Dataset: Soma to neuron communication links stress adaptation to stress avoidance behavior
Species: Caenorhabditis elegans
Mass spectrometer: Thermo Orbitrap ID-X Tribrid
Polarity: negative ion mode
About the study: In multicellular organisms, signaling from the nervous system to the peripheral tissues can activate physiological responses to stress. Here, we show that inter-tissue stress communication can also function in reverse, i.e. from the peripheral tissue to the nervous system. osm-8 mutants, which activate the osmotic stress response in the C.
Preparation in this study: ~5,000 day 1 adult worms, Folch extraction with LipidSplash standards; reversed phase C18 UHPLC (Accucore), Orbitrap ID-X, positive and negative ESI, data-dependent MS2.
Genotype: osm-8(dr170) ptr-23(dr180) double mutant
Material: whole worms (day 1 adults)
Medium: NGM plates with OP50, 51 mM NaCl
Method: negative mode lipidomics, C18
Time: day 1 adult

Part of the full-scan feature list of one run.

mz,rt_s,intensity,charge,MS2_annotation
287.2015,190,6.7e5,1,
356.2802,192,1.7e6,1,
478.2935,194,2.0e7,1,
374.2908,194,4.6e5,1,C20H40NO5-
314.2698,194,4.6e5,1,
275.2014,195,2.6e6,1,
580.3616,197,4.2e6,1,
441.2027,197,1.5e6,1,
587.4054,198,1.0e7,1,
452.2777,198,3.0e6,1,LPE 16:0; C21H44NO7P [M-H]-
586.3992,198,7.6e5,-,
299.2014,200,1.6e6,1,
678.3979,204,4.1e5,1,
478.2934,206,7.5e6,1,
485.3374,206,2.9e6,1,
475.3272,209,4.5e6,1,
506.2883,209,2.1e6,1,C24H45NO8P-
504.3090,209,4.7e5,-,LPE 20:2; C25H48NO7P [M-H]-
251.2014,210,1.0e6,1,
382.2959,210,4.5e5,1,
568.3615,212,7.8e5,1,
509.1699,212,6.4e5,1,
421.1535,215,5.0e5,-,
301.2171,216,1.3e8,1,C20H29O2-
257.2272,216,3.0e6,-,
383.2199,216,2.4e6,1,
339.2900,216,7.0e5,-,
255.1963,216,5.2e5,-,
369.3005,216,4.7e5,1,C22H41O4-
466.2934,218,5.2e6,1,
603.4414,218,1.6e6,1,C40H59O4-
258.2306,218,9.2e5,-,
937.5137,218,8.2e5,-,
301.2263,218,5.1e5,-,
404.3012,219,1.5e6,1,C21H42NO6-
312.2541,219,1.0e6,-,C18H34NO3-
297.2433,221,1.1e6,1,C18H33O3-
299.2589,222,7.3e5,1,
695.3110,224,2.2e7,1,
289.2171,224,1.1e6,1,C19H29O2-
370.2959,224,8.0e5,-,
381.3369,224,7.3e5,1,
698.2857,224,6.5e5,1,
277.2171,227,1.6e7,1,
341.2693,227,5.6e6,1,C20H37O4-
594.3772,227,3.2e6,1,
503.2136,227,4.8e5,1,
265.2170,230,1.5e6,1,
369.2431,232,6.5e5,1,
441.1073,233,5.2e5,1,
492.3090,235,3.3e6,1,
509.1699,236,6.1e5,1,
303.2328,238,2.5e7,1,
582.3773,239,5.8e5,1,LPC 18:0; C26H54NO7P [M+CH3COO]-
253.2171,241,6.2e6,1,
431.3161,241,1.1e6,1,C27H43O4-
401.2904,244,6.1e5,1,C22H41O6-
375.1844,245,5.0e6,1,
291.2328,245,8.4e5,1,
385.2355,245,6.4e5,1,
376.1838,245,5.4e5,1,
480.3090,247,5.9e6,1,
489.3427,247,2.2e6,1,
916.5317,251,4.3e5,1,
279.2328,254,3.1e7,1,
361.2356,254,7.1e5,1,
389.2904,257,6.3e6,1,
478.3298,259,6.4e5,-,C24H49NO6P-
422.3501,262,3.4e6,1,
415.3061,262,9.3e5,1,C23H43O6-
503.2139,265,1.4e6,1,
305.2486,270,2.2e7,1,C20H34O2 [M-H]-
464.3143,270,5.2e6,1,
396.2177,270,1.6e6,1,
387.2513,271,6.2e5,1,
466.3299,274,3.3e6,1,
494.3248,274,5.4e5,1,LPE 19:0; C24H50NO7P [M-H]-
267.2329,276,3.7e7,1,
349.2356,276,1.1e6,1,C19H34NaO4-
351.2326,277,2.2e6,1,
293.2485,282,7.3e5,1,
303.2328,285,4.9e5,1,
423.3840,285,4.6e5,1,
495.1724,286,6.9e5,1,
255.2443,291,4.6e5,-,
345.1551,291,4.2e5,-,C16H25O8-
255.2329,292,2.4e8,1,
337.2359,292,3.9e6,1,
511.4728,292,1.9e6,1,C32H63O4-
491.3586,297,7.7e5,1,
281.2485,299,8.2e7,1,
363.2513,299,2.2e6,1,C20H36NaO4-
563.5041,299,4.4e5,-,C36H67O4-
429.3218,302,5.0e5,1,
508.3406,308,8.0e5,1,LPE 20:0; C25H52NO7P [M-H]-
307.2642,314,2.9e6,1,
383.3527,314,4.5e5,1,
269.2485,318,9.3e6,1,
351.2514,318,4.1e5,-,
627.5565,320,6.3e5,1,
417.3219,323,5.7e7,1,C23H45O6-
393.2774,323,1.1e6,1,
259.1184,323,6.8e5,-,C12H19O6-
403.3062,323,5.9e5,1,
269.2486,331,5.9e6,1,
896.5649,331,7.1e5,1,
295.2642,335,2.6e6,1,
355.3215,341,4.4e5,1,
832.5126,344,4.1e5,1,PC 36:8; C44H72NO8P [M+CH3COO]-
295.2753,349,4.2e5,-,
295.2643,350,5.5e7,1,
377.2670,350,1.7e6,1,C21H38NaO4-
753.4494,360,1.1e6,1,*OCC(COP(=O)(O)OC)O* with * = 2 chains; 40:10 in total; C44H67O8P [M-H]-
870.5278,360,7.1e5,1,
443.2473,363,2.7e7,1,
525.2502,363,4.6e5,1,
858.5278,366,3.2e6,1,PC 38:9; C46H74NO8P [M+CH3COO]-
283.2562,375,1.4e6,1,
772.5122,375,4.2e5,1,
283.2642,376,2.0e8,1,
365.2670,376,4.4e6,1,
567.5355,376,2.4e6,1,C36H71O4-
273.1342,376,5.0e5,-,C13H21O6-
447.2699,376,4.6e5,1,
273.0978,376,4.4e5,-,C12H17O7-
589.5174,376,4.1e5,1,C36H70NaO4-
401.3270,378,5.8e5,1,
309.2797,379,2.1e6,1,
834.5282,389,1.1e6,1,PC 36:7; C44H74NO8P [M+CH3COO]-
409.3683,389,1.1e6,1,
884.5436,396,1.9e7,1,PC 40:10; C48H76NO8P [M+CH3COO]-
538.4111,401,6.5e6,1,
564.3441,407,4.2e6,1,
346.1769,407,1.7e6,1,
517.2659,407,6.9e5,1,
297.2798,411,1.5e6,1,
445.3531,413,6.2e5,1,
872.5434,414,9.1e5,1,PC 39:9; C47H76NO8P [M+CH3COO]-
441.3581,419,9.1e5,1,
782.4757,421,1.0e6,1,PE 40:10; C45H70NO8P [M-H]-
860.5434,424,9.3e6,1,PC 38:8; C46H76NO8P [M+CH3COO]-
822.5282,425,1.1e6,1,PC 35:6; C43H74NO8P [M+CH3COO]-
297.2798,430,2.0e6,1,
848.5435,431,1.2e6,1,PC 37:7; C45H76NO8P [M+CH3COO]-
563.2351,433,7.3e5,1,
425.3633,434,6.9e6,1,C26H49O4-
383.3527,434,1.2e6,1,C24H47O3-
886.5590,439,8.9e6,1,PC 40:9; C48H78NO8P [M+CH3COO]-
855.5017,442,4.7e5,1,PI 36:5; C45H77O13P [M-H]-
881.5173,445,3.5e6,1,PI 38:6; C47H79O13P [M-H]-
810.5283,446,2.5e6,1,PC 34:5; C42H74NO8P [M+CH3COO]-
409.3109,451,2.3e6,1,
758.4758,451,9.9e5,1,PE 38:8; C43H70NO8P [M-H]-
798.5283,451,6.2e5,1,PC 33:4; C41H74NO8P [M+CH3COO]-
323.2955,452,6.0e5,1,
836.5435,457,3.0e6,1,PC 36:6; C44H76NO8P [M+CH3COO]-
874.5592,457,5.9e5,1,PC 39:8; C47H78NO8P [M+CH3COO]-
886.5590,460,9.8e6,1,PC 40:9; C48H78NO8P [M+CH3COO]-
784.4915,468,1.2e6,1,PE 40:9; C45H72NO8P [M-H]-
455.3739,472,4.9e5,1,
786.5281,475,4.1e5,1,PC 32:3; C40H74NO8P [M+CH3COO]-
708.4602,477,5.4e5,1,PE 34:5; C39H68NO8P [M-H]-
862.5590,481,1.1e7,1,PC 38:7; C46H78NO8P [M+CH3COO]-
888.5745,483,1.1e6,1,PC 40:8; C48H80NO8P [M+CH3COO]-
824.5437,486,8.1e6,1,PC 35:5; C43H76NO8P [M+CH3COO]-
774.5282,486,5.4e5,1,PC 31:2; C39H74NO8P [M+CH3COO]-
337.3111,487,5.5e5,1,
820.5125,489,4.9e5,1,
311.2955,491,7.8e6,1,
812.5439,491,1.4e6,1,
397.3683,491,5.4e5,1,C25H49O3-
437.3996,495,1.6e6,1,
869.5172,495,9.7e5,1,PI 37:5; C46H79O13P [M-H]-
382.3324,498,5.6e5,1,C23H44NO3-
888.5746,509,8.5e6,1,PC 40:8; C48H80NO8P [M+CH3COO]-
733.4807,509,1.1e6,1,C42H70O8P-
760.4913,515,1.5e6,1,
566.4423,516,3.4e6,1,
800.5437,516,1.8e6,1,PC 33:3; C41H76NO8P [M+CH3COO]-
895.5326,518,1.3e6,1,PI 39:6; C48H81O13P [M-H]-
722.4758,518,1.1e6,1,PE 35:5; C40H70NO8P [M-H]-
812.5438,519,7.3e5,1,PC 34:4; C42H76NO8P [M+CH3COO]-
808.5125,522,4.3e5,1,
838.5591,524,2.0e6,1,PC 36:5; C44H78NO8P [M+CH3COO]-
788.5438,524,8.1e5,1,PC 32:2; C40H76NO8P [M+CH3COO]-
710.4757,524,4.2e5,1,
864.5745,529,3.1e6,1,
850.5591,532,1.3e7,1,PC 37:6; C45H78NO8P [M+CH3COO]-
473.3843,535,4.5e5,1,
747.5652,535,4.4e5,1,
888.5745,536,1.2e6,1,PC 40:8; C48H80NO8P [M+CH3COO]-
788.5438,538,1.3e6,1,PC 32:2; C40H76NO8P [M+CH3COO]-
876.5746,538,4.2e5,1,PC 39:7; C47H80NO8P [M+CH3COO]-
786.5070,545,8.8e5,1,PE 40:8; C45H74NO8P [M-H]-
660.4606,545,5.3e5,1,
826.5594,547,2.3e6,1,
698.4758,548,5.1e5,1,PE 33:3; C38H70NO8P [M-H]-
748.4913,548,4.8e5,1,C42H72NO8P [M-H]-
814.5594,551,2.0e6,1,PC 34:3; C42H78NO8P [M+CH3COO]-
776.5438,553,7.8e5,1,
883.5326,554,7.7e6,1,PI 38:5; C47H81O13P [M-H]-
453.3945,556,1.7e6,1,C28H53O4-
710.4757,556,4.4e5,1,
325.3110,559,3.8e6,1,
736.4909,559,5.1e5,1,C41H72NO8P [M-H]-
629.5356,561,3.0e6,1,
788.5435,561,1.1e6,1,PC 32:2; C40H76NO8P [M+CH3COO]-
890.5899,562,2.4e6,1,PC 40:7; C48H82NO8P [M+CH3COO]-
852.5746,562,4.5e5,1,PC 37:5; C45H80NO8P [M+CH3COO]-
826.5591,565,3.8e6,1,
838.5587,567,3.4e6,1,PC 36:5; C44H78NO8P [M+CH3COO]-
748.4911,568,1.5e6,1,PE 37:6; C42H72NO8P [M-H]-
864.5747,571,2.0e7,1,PC 38:6; C46H80NO8P [M+CH3COO]-
814.5592,573,8.6e5,1,PC 34:3; C42H78NO8P [M+CH3COO]-
686.4756,574,7.4e5,1,
840.5745,579,3.0e6,1,
740.5454,582,6.7e6,1,
802.5592,582,3.2e6,1,PC 33:2; C41H78NO8P [M+CH3COO]-
764.5435,582,4.6e5,1,PC 30:0; C38H76NO8P [M+CH3COO]-
739.5391,582,4.4e5,-,
852.5744,583,4.2e6,1,PC 37:5; C45H80NO8P [M+CH3COO]-
776.5436,589,1.1e6,1,PC 31:1; C39H76NO8P [M+CH3COO]-
712.4914,589,4.9e5,1,PE 34:3; C39H72NO8P [M-H]-
674.4758,591,5.3e5,1,PE 31:1; C36H70NO8P [M-H]-
890.5900,594,2.6e6,1,PC 40:7; C48H82NO8P [M+CH3COO]-
790.5381,594,7.2e5,1,C45H77NO8P-
724.4913,602,9.0e5,1,PE 35:4; C40H72NO8P [M-H]-
814.5591,603,7.7e5,1,PC 34:3; C42H78NO8P [M+CH3COO]-
736.4913,605,8.0e6,1,
802.5591,605,3.5e6,1,PC 33:2; C41H78NO8P [M+CH3COO]-
822.5276,606,8.0e5,1,C45H77NO10P-
840.5743,608,3.9e6,1,
585.3285,609,2.9e7,1,
762.5067,609,1.4e7,1,
852.5743,615,5.1e6,1,PC 37:5; C45H80NO8P [M+CH3COO]-
719.4883,617,3.8e6,1,
828.5747,618,2.0e6,1,PC 35:3; C43H80NO8P [M+CH3COO]-
700.4913,621,1.5e6,1,PE 33:2; C38H72NO8P [M-H]-
750.5066,621,7.4e5,1,PE 37:5; C42H74NO8P [M-H]-
662.4759,621,5.1e5,1,PE 30:0; C35H70NO8P [M-H]-
866.5899,626,7.8e6,1,PC 38:5; C46H82NO8P [M+CH3COO]-
738.5071,628,5.1e5,1,PE 36:4; C41H74NO8P [M-H]-
674.4757,629,1.4e6,1,PE 31:1; C36H70NO8P [M-H]-
339.3264,635,6.0e6,1,
828.5747,637,8.9e6,1,
790.5591,637,2.6e6,1,PC 32:1; C40H78NO8P [M+CH3COO]-
852.5743,637,1.2e6,-,PC 37:5; C45H80NO8P [M+CH3COO]-
796.6523,640,2.9e6,1,
712.4913,644,2.4e6,1,PE 34:3; C39H72NO8P [M-H]-
700.4913,646,1.6e6,1,PE 33:2; C38H72NO8P [M-H]-
738.5069,647,3.0e6,1,
816.5746,649,3.6e6,1,PC 34:2; C42H80NO8P [M+CH3COO]-
773.5324,650,4.9e5,1,PG 36:2; C42H79O10P [M-H]-
892.6054,652,1.2e6,1,PC 40:6; C48H84NO8P [M+CH3COO]-
750.5068,653,1.1e7,1,
840.5743,656,4.6e5,1,
726.5070,658,6.7e5,1,PE 35:3; C40H74NO8P [M-H]-
866.5901,659,3.7e6,1,PC 38:5; C46H82NO8P [M+CH3COO]-
695.4884,659,6.6e5,1,
878.5900,664,1.1e7,1,PC 39:6; C47H82NO8P [M+CH3COO]-
806.5327,664,5.6e5,1,
764.5223,667,2.0e6,1,PE 38:5; C43H76NO8P [M-H]-
854.5899,675,3.8e6,1,PC 37:4; C45H82NO8P [M+CH3COO]-
816.5747,675,2.2e6,1,PC 34:2; C42H80NO8P [M+CH3COO]-
800.5433,676,8.1e5,1,
750.5067,678,5.7e6,1,PE 37:5; C42H74NO8P [M-H]-
726.5069,678,1.7e6,1,PE 35:3; C40H74NO8P [M-H]-
688.4913,679,3.7e6,1,
776.5220,679,5.8e5,1,PE 39:6; C44H76NO8P [M-H]-
842.5899,682,8.7e6,1,
804.5747,684,3.1e6,1,
721.5039,684,8.3e5,1,
714.5069,691,1.9e6,1,PE 34:2; C39H74NO8P [M-H]-
816.5747,694,9.2e6,1,PC 34:2; C42H80NO8P [M+CH3COO]-
726.5069,694,1.8e6,1,
738.5069,699,1.9e6,1,PE 36:4; C41H74NO8P [M-H]-
764.5224,704,2.1e6,1,
688.4909,704,4.3e5,1,
657.5668,705,8.8e6,1,
854.5899,705,2.1e6,1,PC 37:4; C45H82NO8P [M+CH3COO]-
776.5222,707,2.0e6,1,PE 39:6; C44H76NO8P [M-H]-
892.6056,707,5.0e5,1,PC 40:6; C48H84NO8P [M+CH3COO]-
671.5460,708,9.7e6,1,
811.6185,711,1.2e7,1,
866.5898,711,2.0e6,1,PC 38:5; C46H82NO8P [M+CH3COO]-
752.5223,713,1.8e6,1,PE 37:4; C42H76NO8P [M-H]-
810.6123,713,7.3e5,-,
721.5040,714,1.3e6,1,
353.3420,717,2.7e6,1,
714.5069,720,4.3e6,1,
726.5069,720,1.0e6,1,
868.6056,722,4.4e6,1,PC 38:4; C46H84NO8P [M+CH3COO]-
676.4913,722,1.3e6,1,PE 31:0; C36H72NO8P [M-H]-
880.6055,723,2.5e6,1,PC 39:5; C47H84NO8P [M+CH3COO]-
740.5226,725,7.1e6,1,PE 36:3; C41H76NO8P [M-H]-
702.5069,726,2.2e6,1,
582.5097,728,9.4e5,1,C35H68NO5-
792.5747,730,6.7e5,1,PC 32:0; C40H80NO8P [M+CH3COO]-
804.5748,736,1.4e6,1,
714.5069,740,4.6e6,1,
830.5905,743,1.5e7,1,PC 35:2; C43H82NO8P [M+CH3COO]-
671.5461,745,4.6e6,1,
734.5121,748,7.5e5,1,
767.6029,749,5.7e5,1,
752.5224,751,2.4e6,1,PE 37:4; C42H76NO8P [M-H]-
697.5040,752,1.1e6,1,
790.5377,752,5.2e5,1,PE 40:6; C45H78NO8P [M-H]-
764.5226,755,1.8e7,1,
846.5248,755,4.5e5,1,
443.2470,755,4.4e5,1,
709.5509,757,4.5e5,1,
817.6398,759,1.6e6,1,
659.4886,760,6.7e5,1,
740.5227,762,1.6e6,1,PE 36:3; C41H76NO8P [M-H]-
880.6057,763,2.9e6,1,PC 39:5; C47H84NO8P [M+CH3COO]-
766.5384,766,2.4e6,1,
702.5071,766,9.6e5,1,
778.5380,768,1.3e6,1,PE 39:5; C44H78NO8P [M-H]-
756.5538,771,7.2e5,1,C42H80NO8P [M-H]-
814.5592,771,5.4e5,1,
868.6058,772,6.9e5,1,PC 38:4; C46H84NO8P [M+CH3COO]-
728.5228,774,5.1e6,1,
690.5071,774,1.3e6,1,PE 32:0; C37H74NO8P [M-H]-
687.5773,775,3.7e6,1,
367.3577,775,1.2e6,1,
752.5225,777,1.1e6,1,PE 37:4; C42H76NO8P [M-H]-
784.5484,780,4.8e5,1,
702.5071,783,5.0e6,1,PE 33:1; C38H74NO8P [M-H]-
856.6057,783,3.9e6,1,PC 37:3; C45H84NO8P [M+CH3COO]-
596.5255,784,6.5e5,1,C34H67NO3 [M+CH3COO]-
818.5904,786,2.8e6,1,
728.5227,787,7.7e6,1,
723.5197,787,9.0e5,1,
844.6057,790,1.1e7,1,PC 36:2; C44H84NO8P [M+CH3COO]-
775.5482,790,6.7e6,1,PG 36:1; C42H81O10P [M-H]-
740.5227,800,2.2e6,1,PE 36:3; C41H76NO8P [M-H]-
690.5071,801,5.3e5,1,PE 32:0; C37H74NO8P [M-H]-
367.3577,804,5.6e6,1,
762.5431,807,4.3e5,1,C44H78NO7P [M-H]-
778.5380,809,1.6e6,1,PE 39:5; C44H78NO8P [M-H]-
786.5641,809,4.1e5,1,
495.4777,810,1.7e6,1,
868.6058,812,6.3e5,1,PC 38:4; C46H84NO8P [M+CH3COO]-
754.5381,815,1.9e6,1,
766.5381,816,2.8e6,1,
818.5905,816,7.2e5,1,
870.6214,819,1.1e6,1,PC 38:3; C46H86NO8P [M+CH3COO]-
685.5040,824,1.3e6,1,
882.6213,826,3.2e6,1,PC 39:4; C47H86NO8P [M+CH3COO]-
726.5434,826,4.6e5,1,C41H78NO7P [M-H]-
748.5275,829,1.4e7,1,C43H75NO7P-
690.5070,829,4.7e5,1,PE 32:0; C37H74NO8P [M-H]-
754.5379,830,2.8e6,1,PE 37:3; C42H78NO8P [M-H]-
778.5378,835,1.3e6,1,PE 39:5; C44H78NO8P [M-H]-
806.5900,835,4.5e5,1,PC 33:0; C41H82NO8P [M+CH3COO]-
742.5384,836,1.9e7,1,
716.5227,836,9.3e6,1,
832.6060,839,2.5e6,1,
361.1866,839,1.2e6,1,C17H29O8-
301.1659,841,7.9e6,1,C15H25O6-
727.4094,841,5.7e5,1,
302.1651,841,5.4e5,1,
844.6057,845,7.1e6,1,PC 36:2; C44H84NO8P [M+CH3COO]-
724.5277,851,6.0e5,1,C41H75NO7P-
756.5539,851,5.4e5,1,
766.5379,853,3.2e6,1,
750.5431,854,4.0e6,1,C43H78NO7P [M-H]-
833.6375,857,3.2e6,1,
716.5225,859,3.5e6,1,
381.3733,859,9.8e5,1,
685.5979,861,2.0e6,1,
768.5537,861,8.1e5,1,PE 38:3; C43H80NO8P [M-H]-
699.5773,862,1.8e7,1,
832.6060,862,1.3e6,1,
858.6212,862,1.1e6,1,PC 37:2; C45H86NO8P [M+CH3COO]-
702.5517,862,5.1e5,1,
673.5041,864,6.2e5,1,
780.5535,865,1.7e6,1,
699.5197,867,4.4e6,1,
724.5276,868,1.8e6,1,C41H76NO7P [M-H]-
870.6211,868,7.7e5,1,PC 38:3; C46H86NO8P [M+CH3COO]-
712.5276,871,1.2e6,1,C40H76NO7P [M-H]-
742.5382,873,9.6e6,1,
704.5226,873,2.4e6,1,PE 33:0; C38H76NO8P [M-H]-
758.5691,874,4.7e5,1,C42H81NO8P-
726.5418,874,4.1e5,1,
865.6633,876,1.7e6,1,
557.4781,876,1.4e6,1,
685.5979,876,4.4e5,1,
730.5384,877,1.3e7,1,PE 35:1; C40H78NO8P [M-H]-
786.5641,877,4.2e6,1,
812.5411,877,4.3e5,1,
381.3733,883,5.5e6,1,
750.5430,883,4.4e6,1,C43H78NO7P [M-H]-
858.6215,885,1.6e7,1,PC 37:2; C45H86NO8P [M+CH3COO]-
605.4783,885,6.6e5,1,
832.6061,886,1.7e6,1,PC 35:1; C43H84NO8P [M+CH3COO]-
610.5409,886,8.3e5,1,C35H69NO3 [M+CH3COO]-
940.6241,888,4.5e5,1,
688.5273,889,5.1e5,1,
